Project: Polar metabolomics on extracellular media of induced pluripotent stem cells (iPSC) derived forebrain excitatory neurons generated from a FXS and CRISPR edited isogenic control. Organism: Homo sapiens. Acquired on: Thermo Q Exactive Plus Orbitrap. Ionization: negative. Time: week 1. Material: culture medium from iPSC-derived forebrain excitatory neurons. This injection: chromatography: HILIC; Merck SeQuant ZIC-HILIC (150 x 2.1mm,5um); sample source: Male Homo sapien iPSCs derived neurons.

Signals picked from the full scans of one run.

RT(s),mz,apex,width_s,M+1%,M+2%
701,108.032,3.7e4,15,-,-
701,192.066,2.9e4,25,-,-
703,117.020,9.8e4,12,-,-
703,164.082,6.7e4,17,-,-
703,98.035,5.8e4,13,-,-
703,137.046,5.4e4,7,-,-
703,123.030,4.1e4,13,-,-
703,93.045,3.9e4,19,-,-
703,79.029,3.8e4,17,-,-
703,100.003,3.7e4,32,-,-
703,76.003,3.6e4,17,-,-
703,141.030,3.3e4,12,-,-
703,119.035,3.3e4,12,-,-
703,122.071,3.2e4,16,-,-
703,174.041,3.0e4,13,-,-
703,126.019,2.9e4,28,-,-
704,122.966,4.4e4,83,-,-
704,197.057,3.0e4,7,-,-
705,152.926,4.2e4,79,-,-
705,139.006,3.0e4,45,-,-
707,163.050,3.1e4,9,-,-
707,164.065,3.0e4,6,-,-
708,215.093,4.3e4,19,-,-
708,197.083,3.9e4,36,-,-
708,117.045,3.8e4,22,-,-
711,87.044,2.5e5,22,-,-
711,162.959,1.3e5,99,-,-
711,140.071,3.0e4,33,-,-
714,106.980,3.3e4,25,-,-
714,185.118,3.1e4,10,-,-
716,176.046,4.7e4,9,-,-
716,94.037,4.5e4,159,-,-
716,219.088,3.8e4,13,-,-
716,178.073,3.2e4,7,-,-
716,212.057,3.0e4,7,-,-
716,168.049,3.0e4,9,-,-
717,74.992,1.8e5,19,-,-
717,104.024,3.9e4,9,-,-
717,146.046,3.8e4,7,-,-
717,189.041,3.7e4,7,-,-
717,182.056,3.6e4,6,-,-
717,94.040,3.6e4,9,-,-
717,177.041,3.4e4,7,-,-
717,76.990,3.3e4,19,-,-
717,207.088,3.2e4,7,-,-
717,72.992,3.0e4,10,-,-
717,126.019,2.9e4,10,-,-
717,164.065,2.9e4,7,-,-
717,136.039,2.9e4,23,-,-
721,118.950,3.3e4,68,-,-
721,280.874,3.0e4,39,-,-
722,238.870,2.6e5,84,-,-
723,239.871,1.5e5,47,-,-
723,318.848,3.5e4,13,-,-
723,164.895,3.0e4,10,-,-
723,234.872,2.3e5,48,-,-
724,242.873,1.6e5,52,-,-
724,236.870,1.5e5,48,-,-
724,159.893,4.8e4,35,-,-
724,220.084,3.5e4,9,-,-
724,197.057,3.5e4,15,-,-
724,108.032,3.0e4,10,-,-
726,237.871,2.6e5,52,-,-
726,87.044,2.2e5,16,-,-
726,220.101,4.3e4,16,-,-
726,117.055,3.3e4,90,-,-
727,78.958,1.9e5,7,-,-
727,156.942,1.1e5,83,-,-
727,117.020,9.4e4,7,-,-
727,155.035,6.5e4,10,-,-
727,311.169,6.4e4,86,-,-
727,137.046,4.5e4,12,-,-
727,132.039,4.4e4,13,-,-
727,132.983,3.8e4,76,-,-
727,174.041,3.2e4,12,-,-
727,187.073,3.2e4,17,-,-
727,206.068,2.9e4,6,-,-
729,159.030,6.4e4,13,-,-
729,222.915,5.9e4,74,-,-
729,232.084,5.5e4,8,-,-
729,177.041,5.1e4,12,-,-
729,172.051,5.0e4,13,-,-
729,176.046,4.8e4,10,-,-
729,170.046,4.8e4,13,-,-
729,147.055,4.3e4,15,-,-
729,218.068,3.9e4,23,-,-
729,219.088,3.9e4,9,-,-
729,146.046,3.8e4,10,-,-
729,188.082,3.6e4,6,-,-
729,117.045,3.6e4,17,-,-
729,172.070,3.6e4,12,-,-
729,144.019,3.6e4,9,-,-
729,231.089,3.1e4,6,-,-
729,192.077,2.9e4,6,-,-
730,72.008,3.1e4,39,-,-
730,79.029,3.1e4,13,-,-
730,155.045,2.9e4,9,-,-
732,117.020,9.0e4,6,-,-
732,94.003,8.8e4,13,-,-
732,167.057,5.1e4,96,-,-
732,104.024,3.9e4,9,-,-
732,84.019,2.9e4,12,-,-
733,74.992,1.8e5,87,-,-
733,91.039,4.4e4,25,-,-
733,200.173,3.3e4,51,-,-
735,262.908,5.0e4,76,-,-
735,216.934,3.2e4,15,-,-
736,228.932,6.6e4,58,-,-
736,168.049,3.1e4,25,-,-
736,164.939,3.1e4,16,-,-
736,111.008,3.1e4,7,-,-
737,180.957,1.0e5,80,-,-
739,328.880,3.1e4,17,-,-
740,117.019,9.0e4,4,-,-
740,188.954,4.5e4,80,-,-
743,148.961,6.2e4,81,-,-
743,246.930,5.1e4,74,-,-
745,115.014,3.8e4,6,-,-
746,140.977,3.7e4,44,-,-
748,117.019,1.1e5,9,-,-
748,143.035,6.3e4,9,-,-
748,149.035,4.4e4,13,-,-
748,197.083,4.0e4,10,-,-
748,212.057,3.3e4,13,-,-
748,71.012,3.3e4,39,-,-
748,218.104,3.2e4,7,-,-
748,118.926,3.2e4,30,-,-
748,229.073,3.1e4,15,-,-
749,94.003,6.2e4,13,-,-
750,88.969,6.4e4,16,-,-
750,125.899,3.4e4,10,-,-
750,172.938,3.3e4,13,-,-
750,119.043,3.2e4,6,-,-
750,155.045,2.9e4,32,-,-
752,117.019,7.7e4,6,-,-
753,103.039,3.8e4,46,-,-
753,118.950,3.0e4,7,-,-
755,144.019,4.4e4,12,-,-
755,199.133,3.3e4,6,-,-
755,205.086,3.3e4,7,-,-
756,107.037,7.0e4,17,-,-
756,84.019,5.3e4,27,-,-
756,119.035,4.0e4,27,-,-
756,151.075,3.5e4,28,-,-
756,164.057,3.5e4,9,-,-
758,77.968,3.7e4,42,-,-
759,238.128,5.4e4,58,-,-
759,191.019,4.0e4,38,-,-
759,269.116,3.9e4,20,-,-
759,287.039,3.7e4,19,-,-
761,117.020,1.4e5,10,-,-
761,213.089,1.2e5,12,-,-
761,160.062,8.8e4,32,-,-
761,134.071,8.6e4,39,-,-
761,199.062,7.8e4,25,-,-
761,137.046,7.0e4,22,-,-
761,176.057,6.7e4,41,-,-
761,185.046,6.7e4,45,-,-
761,229.084,6.4e4,6,-,-
761,190.062,6.2e4,12,-,-
761,151.062,6.0e4,38,-,-
761,79.029,5.4e4,27,-,-
761,100.003,4.9e4,61,-,-
761,212.057,4.8e4,20,-,-
761,76.003,4.7e4,17,-,-
761,104.024,4.6e4,16,-,-
761,72.008,4.0e4,39,-,-
761,192.077,3.9e4,39,-,-
761,145.091,3.9e4,6,-,-
761,201.089,3.7e4,13,-,-
761,123.030,3.6e4,56,-,-
761,112.050,3.4e4,23,-,-
761,141.030,3.3e4,6,-,-
761,145.103,3.2e4,6,-,-
761,126.019,3.1e4,32,-,-
761,170.081,3.0e4,19,-,-
761,285.038,2.8e4,26,-,-
762,173.046,2.4e5,12,-,-
762,116.024,2.0e5,7,-,-
762,184.062,1.6e5,22,-,-
762,120.019,1.4e5,12,-,-
762,196.062,1.4e5,7,-,-
762,228.089,1.3e5,14,15,-
762,225.089,1.3e5,7,-,-
762,200.094,1.2e5,30,-,-
762,147.030,1.2e5,17,-,-
762,178.061,1.2e5,12,-,-
762,158.071,1.1e5,10,-,-
762,199.073,1.1e5,7,-,-
762,119.060,1.0e5,28,-,-
762,203.057,9.9e4,20,-,-
762,172.051,9.9e4,7,-,-
762,165.077,9.6e4,32,-,-
762,161.082,9.5e4,23,-,-
762,241.084,9.5e4,6,-,-
762,135.067,9.4e4,12,-,-
762,237.089,9.2e4,10,-,-
762,169.051,9.0e4,26,-,-
762,226.073,9.0e4,4,-,-
762,142.040,8.7e4,22,-,-
762,263.125,8.7e4,19,-,-
762,143.035,8.3e4,10,-,-
762,243.100,8.3e4,7,-,-
762,155.035,8.2e4,26,-,-
762,232.084,8.1e4,4,-,-
762,115.029,7.7e4,7,-,-
762,255.100,7.7e4,6,-,-
762,146.046,7.4e4,6,-,-
762,230.105,7.3e4,7,-,-
762,224.094,7.1e4,7,-,-
762,135.019,6.9e4,46,-,-
762,217.073,6.6e4,32,-,-
762,252.100,6.5e4,4,-,-
762,239.105,6.1e4,14,-,-
762,219.088,6.0e4,7,-,-
762,240.089,6.0e4,18,-,-
762,182.046,6.0e4,17,-,-
762,176.082,6.0e4,35,-,-
762,147.055,5.9e4,23,-,-
762,218.068,5.8e4,7,-,-
762,242.104,5.7e4,13,-,-
762,257.116,5.6e4,5,-,-
762,267.100,5.5e4,7,-,-
762,230.068,5.4e4,13,-,-
762,188.093,5.2e4,28,-,-
762,244.084,5.2e4,17,-,-
762,253.084,5.2e4,13,-,-
762,188.082,5.1e4,9,-,-
762,189.041,5.0e4,32,-,-
762,180.077,5.0e4,17,-,-
762,187.073,4.8e4,13,-,-
762,215.093,4.8e4,52,-,-
762,181.051,4.7e4,13,-,-
762,186.067,4.7e4,22,-,-
762,165.040,4.6e4,54,-,-
762,156.066,4.6e4,77,-,-
762,197.083,4.5e4,6,-,-
762,233.104,4.5e4,3,-,-
762,227.105,4.4e4,6,-,-
762,178.073,4.4e4,7,-,-
762,108.032,4.4e4,23,-,-
762,220.084,4.3e4,6,-,-
762,266.116,4.2e4,4,-,-
762,110.071,4.2e4,35,-,-
762,240.100,4.2e4,4,-,-
762,93.045,4.2e4,25,-,-
762,151.039,4.1e4,75,-,-
762,294.111,4.1e4,6,-,-
762,160.892,4.1e4,114,-,-
762,211.097,4.1e4,94,-,-
762,268.096,4.1e4,6,-,-
762,141.066,4.0e4,33,-,-
762,222.078,4.0e4,6,-,-
762,227.068,3.9e4,6,-,-
762,197.057,3.8e4,12,-,-
762,94.040,3.8e4,20,-,-
762,164.065,3.8e4,9,-,-
762,153.066,3.7e4,52,-,-
762,258.100,3.7e4,6,-,-
762,234.099,3.7e4,6,-,-
762,271.095,3.7e4,7,-,-
762,249.089,3.6e4,9,-,-
762,259.095,3.4e4,6,-,-
762,125.899,3.3e4,10,-,-
762,285.111,3.3e4,6,-,-
762,187.098,3.2e4,38,-,-
762,256.084,3.2e4,10,-,-
762,254.105,3.1e4,16,-,-
762,280.095,3.1e4,6,-,-
762,168.077,3.1e4,16,-,-
762,149.082,3.1e4,6,-,-
762,281.116,2.8e4,12,-,-
764,235.121,1.8e5,88,16,-
764,230.076,1.4e5,22,-,-
764,314.190,5.2e4,17,-,-
764,294.179,3.9e4,81,-,-
764,283.074,3.8e4,27,-,-
765,121.028,2.1e5,49,-,-
765,185.090,1.4e5,23,-,-
765,123.901,1.3e5,113,-,-
765,319.064,9.7e4,16,14,14
765,265.057,8.1e4,20,-,-
765,243.081,8.1e4,24,-,-
765,152.001,6.5e4,219,-,-
765,291.055,5.6e4,20,-,-
765,155.065,4.3e4,25,-,-
765,236.105,3.2e4,71,-,-
766,118.050,2.5e5,88,-,-
766,203.088,1.3e5,26,-,-
766,100.932,5.6e4,20,-,-
766,259.059,5.1e4,20,-,-
766,146.094,5.0e4,16,-,-
766,331.184,4.6e4,14,20,11
766,125.899,3.9e4,7,-,-
766,235.134,3.4e4,13,-,-
768,151.117,1.1e5,16,-,-
768,219.066,9.6e4,25,-,-
768,126.030,3.2e4,10,-,-
768,186.041,3.1e4,7,-,-
768,112.050,3.1e4,29,-,-
768,144.019,3.0e4,7,-,-
768,199.133,2.9e4,10,-,-
768,140.071,2.9e4,12,-,-
769,221.154,7.2e4,30,-,-
769,115.920,5.5e4,20,-,-
769,153.030,4.5e4,29,-,-
769,141.030,2.9e4,16,-,-
771,94.003,9.9e4,26,-,-
771,115.014,3.8e4,26,-,-
771,97.003,3.7e4,13,-,-
771,167.107,3.7e4,52,-,-
772,126.055,2.0e5,68,-,-
772,117.020,8.9e4,20,-,-
772,156.894,3.7e4,93,-,-
772,125.899,3.6e4,7,-,-
774,176.941,3.0e4,19,-,-
775,135.944,2.9e4,13,-,-
777,105.935,1.0e5,111,-,-
778,182.046,4.5e4,22,-,-
778,118.003,4.4e4,13,-,-
778,196.935,3.6e4,13,-,-
778,158.943,3.4e4,13,-,-
778,136.949,3.0e4,13,-,-
778,165.018,2.8e4,30,-,-
779,125.899,4.2e4,9,-,-
779,164.895,3.6e4,12,-,-
779,76.990,3.3e4,35,-,-
779,207.088,3.0e4,14,-,-
779,135.038,2.9e4,7,-,-
781,148.961,4.9e4,19,-,-
781,200.173,3.8e4,55,-,-
781,117.045,3.4e4,22,-,-
782,222.915,4.2e4,16,-,-
782,83.012,4.0e4,20,-,-
782,76.003,3.7e4,6,-,-
782,136.039,3.3e4,9,-,-
784,142.050,1.8e5,159,-,-
785,114.935,4.4e4,96,-,-
785,151.075,4.3e4,173,-,-
785,163.039,4.3e4,12,-,-
785,93.000,2.9e4,17,-,-
787,78.966,3.1e4,27,-,-
787,253.145,3.0e4,9,-,-
788,107.037,5.3e4,6,-,-
788,91.039,3.7e4,30,-,-
790,165.074,5.5e4,87,-,-
791,341.192,5.0e4,17,9,-
791,125.899,3.9e4,12,-,-
791,72.992,3.2e4,12,-,-
791,294.135,2.9e4,30,-,-
792,74.023,2.0e5,90,-,-
792,117.019,8.1e4,10,-,-
792,77.968,3.7e4,58,-,-
794,94.003,7.7e4,7,-,-
795,178.059,1.5e5,25,-,-
795,263.125,1.2e5,20,-,-
795,229.062,9.3e4,25,-,-
795,293.063,6.7e4,23,-,-
795,391.180,5.7e4,16,12,-
795,384.193,4.3e4,19,-,-
795,347.216,3.6e4,12,-,-
795,219.088,3.3e4,33,-,-
797,121.028,2.0e5,35,-,-
797,258.082,1.8e5,17,10,-
797,156.077,1.4e5,22,-,-
797,179.124,1.4e5,22,-,-
797,154.946,1.3e5,82,-,-
797,235.079,1.1e5,30,-,-
797,193.035,1.0e5,29,-,-
797,253.077,7.1e4,29,-,-
797,125.899,4.0e4,6,-,-
797,239.040,3.9e4,19,-,-
797,136.098,3.8e4,19,-,-
797,212.057,3.4e4,20,-,-
797,144.019,3.0e4,7,-,-
798,213.084,7.4e4,27,-,-
798,174.101,6.9e4,25,-,-
798,301.051,5.3e4,33,-,-
798,158.126,4.3e4,136,-,-
798,341.109,3.5e4,22,-,-
800,370.202,4.0e4,17,-,-
801,269.055,4.2e4,27,-,-
801,173.957,4.1e4,68,-,-
801,117.055,3.2e4,62,-,-
801,315.046,2.9e4,30,-,-
803,125.899,3.7e4,7,-,-
804,189.041,5.1e4,10,-,-
804,212.057,3.7e4,16,-,-
804,257.079,3.6e4,4,-,-
804,335.027,3.5e4,27,-,-
804,132.039,3.5e4,12,-,-
804,227.068,3.4e4,7,-,-
804,258.100,3.4e4,7,-,-
804,224.057,3.3e4,4,-,-
804,234.100,3.0e4,4,-,-
804,221.068,3.0e4,10,-,-
805,74.023,2.1e5,32,-,-
805,117.019,1.4e5,6,-,-
805,89.013,7.4e4,9,-,-
805,217.073,6.5e4,7,-,-
